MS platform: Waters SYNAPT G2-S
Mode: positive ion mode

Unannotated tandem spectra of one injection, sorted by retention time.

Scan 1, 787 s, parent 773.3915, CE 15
89.060 85
478.888 80
509.292 61
533.582 59
545.451 93
579.724 100
590.978 69
683.206 67
722.854 61
770.835 79

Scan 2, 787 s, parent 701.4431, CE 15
496.073 47
516.916 49
548.847 45
550.608 57
550.923 45
551.536 59
600.105 44
651.394 71
687.130 52
701.441 100

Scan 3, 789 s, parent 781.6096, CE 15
443.860 63
509.280 83
549.841 52
635.071 54
687.302 66
698.847 68
718.566 61
773.348 100
777.477 52
781.608 52

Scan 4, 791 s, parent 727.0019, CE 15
145.124 72
374.730 69
586.051 77
591.868 64
601.871 68
659.018 100
664.031 64
668.411 89
679.418 74
697.706 87

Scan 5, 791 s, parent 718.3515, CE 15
398.740 23
500.805 25
505.309 34
532.756 37
559.740 100
653.591 30
687.179 25
702.454 27
703.660 27
709.443 34

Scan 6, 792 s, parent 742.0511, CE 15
466.772 100
483.295 66
621.587 73
641.404 88
647.713 74
679.224 60
700.221 60
708.119 83
732.592 83
736.094 67

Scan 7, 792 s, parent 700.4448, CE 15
419.272 100
420.822 66
426.929 60
555.835 60
595.627 67
613.588 51
617.871 96
653.846 68
685.575 73
689.091 58

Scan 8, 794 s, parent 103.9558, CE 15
50.429 100
60.629 21

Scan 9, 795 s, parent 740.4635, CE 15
443.508 65
451.269 52
493.101 52
568.018 72
613.393 58
721.032 100
723.580 61
733.466 89
735.783 75
736.292 61

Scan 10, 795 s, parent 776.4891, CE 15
469.698 100
598.886 76
748.461 75
757.589 63
759.732 88
761.837 62
763.472 70
769.265 89
772.250 70
773.788 94

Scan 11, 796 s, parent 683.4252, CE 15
522.157 85
591.361 77
643.149 86
646.914 79
667.962 94
668.615 77
674.766 98
677.170 100
677.562 86
678.302 97

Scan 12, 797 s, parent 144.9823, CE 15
54.043 32
58.892 18
64.919 34
95.130 38
103.955 100
105.954 37
113.935 35
117.056 19
132.022 19
133.092 28
